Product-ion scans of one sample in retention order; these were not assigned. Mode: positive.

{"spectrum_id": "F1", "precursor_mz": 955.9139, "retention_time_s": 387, "peaks": [[110.070,28.59],[120.079,100.00],[129.101,93.26],[136.074,43.07],[159.090,36.55],[166.059,44.75],[173.128,28.34],[183.151,25.68],[186.121,27.27],[213.086,36.55],[226.120,25.46],[226.150,27.27],[231.096,27.51],[237.130,72.75],[240.135,27.39],[284.121,29.08],[350.210,37.16],[578.302,32.08]]}

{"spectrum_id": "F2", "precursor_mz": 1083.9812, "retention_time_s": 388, "peaks": [[120.079,46.17],[129.101,100.00],[136.073,56.30],[138.058,36.01],[159.091,42.14],[174.092,25.85],[183.109,31.62],[187.103,26.83],[187.146,30.27],[215.102,38.50],[226.118,31.81],[233.163,29.69],[240.133,52.29],[243.132,40.04],[258.114,27.20],[283.145,31.03],[314.170,31.42],[792.234,28.15]]}

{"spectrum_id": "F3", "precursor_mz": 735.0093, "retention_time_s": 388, "peaks": [[102.055,23.46],[110.070,12.06],[120.079,19.96],[129.064,16.00],[129.100,100.00],[130.104,10.16],[136.074,43.95],[152.140,9.84],[173.124,10.38],[183.146,9.94],[185.089,10.33],[187.141,11.75],[212.103,10.16],[215.133,10.47],[217.082,12.11],[231.092,10.38],[240.133,27.44],[329.176,10.11]]}

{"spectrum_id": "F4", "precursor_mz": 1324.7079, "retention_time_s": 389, "peaks": [[110.070,31.45],[120.081,81.54],[129.103,94.82],[132.106,28.83],[136.076,98.78],[185.166,28.49],[204.091,26.25],[226.087,26.59],[226.122,30.05],[249.155,36.11],[284.123,100.00],[397.214,26.42],[656.594,57.32],[656.839,28.49],[684.859,29.54],[731.133,30.74],[789.411,30.57],[875.119,25.73]]}

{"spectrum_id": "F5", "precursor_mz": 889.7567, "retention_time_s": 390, "peaks": [[102.057,19.01],[110.071,25.10],[120.081,18.08],[129.103,100.00],[136.078,33.15],[159.090,25.00],[171.110,24.28],[183.150,26.34],[187.146,22.31],[199.070,19.32],[199.109,16.32],[212.105,18.08],[226.119,28.10],[240.135,22.31],[243.138,22.52],[257.201,18.18],[298.170,19.93],[698.704,15.39]]}

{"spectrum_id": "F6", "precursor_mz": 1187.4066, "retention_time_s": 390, "peaks": [[110.069,31.91],[120.078,100.00],[129.100,94.92],[132.100,18.20],[136.073,64.11],[183.145,29.88],[189.122,27.25],[201.120,24.30],[211.137,17.32],[226.113,18.12],[226.151,20.92],[266.154,21.58],[284.118,58.79],[397.200,26.03],[581.281,19.56],[656.582,18.33],[656.833,22.95],[685.342,18.42]]}

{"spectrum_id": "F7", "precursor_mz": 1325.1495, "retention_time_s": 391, "peaks": [[101.066,26.93],[120.078,100.00],[129.101,86.33],[132.099,28.61],[136.074,90.92],[157.095,27.32],[189.120,52.69],[212.132,31.74],[219.108,31.98],[240.094,26.66],[245.074,26.00],[284.119,76.46],[685.092,26.39],[731.145,23.93],[804.070,24.84],[912.470,42.14],[912.803,36.94],[974.499,31.08]]}

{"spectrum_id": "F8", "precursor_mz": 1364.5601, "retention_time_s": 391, "peaks": [[110.069,55.42],[115.084,32.25],[120.078,88.77],[129.100,75.20],[132.100,29.42],[136.073,65.19],[185.122,29.05],[189.119,54.98],[211.139,33.45],[219.108,29.59],[266.155,37.87],[284.119,100.00],[656.329,28.96],[656.572,37.40],[684.850,36.77],[685.115,29.22],[730.868,32.54],[912.790,28.03]]}

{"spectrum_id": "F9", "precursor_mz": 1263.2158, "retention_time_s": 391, "peaks": [[102.053,27.81],[104.050,23.73],[110.069,46.66],[120.079,100.00],[129.100,83.50],[132.099,31.69],[136.073,75.83],[143.115,29.61],[189.121,40.26],[201.121,25.37],[203.099,29.05],[219.107,32.67],[231.096,33.76],[240.094,26.34],[284.117,68.41],[369.205,25.27],[685.094,30.52],[912.806,26.34]]}

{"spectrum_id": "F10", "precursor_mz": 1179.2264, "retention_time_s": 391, "peaks": [[110.070,45.48],[120.078,92.14],[129.099,100.00],[136.074,54.49],[185.090,35.28],[189.121,61.72],[201.122,46.14],[211.138,30.44],[226.079,33.94],[227.115,31.93],[284.118,91.65],[581.285,29.93],[649.581,31.62],[656.578,38.79],[674.068,32.45],[684.861,30.59],[730.883,33.11],[842.092,31.93]]}

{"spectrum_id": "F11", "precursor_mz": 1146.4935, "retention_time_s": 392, "peaks": [[103.050,16.64],[110.067,22.95],[120.078,89.36],[129.099,100.00],[136.071,48.54],[173.125,16.82],[189.119,24.28],[191.113,25.85],[219.107,25.90],[226.114,18.90],[240.091,16.69],[284.116,46.95],[324.124,17.19],[397.198,23.65],[631.804,17.88],[649.325,19.08],[656.327,19.40],[656.824,22.17]]}

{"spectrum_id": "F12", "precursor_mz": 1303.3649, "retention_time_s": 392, "peaks": [[120.078,82.08],[129.099,59.28],[132.099,20.56],[136.071,100.00],[143.114,19.58],[185.084,20.18],[189.118,42.58],[191.111,20.72],[219.107,23.43],[226.112,19.63],[284.117,59.52],[369.203,19.41],[656.575,31.62],[684.844,26.37],[685.096,18.65],[685.348,25.22],[874.752,18.27],[912.790,26.29]]}

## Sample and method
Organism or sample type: Homo sapiens
Instrument: maXis
This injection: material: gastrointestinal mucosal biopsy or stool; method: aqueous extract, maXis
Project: Human dataset
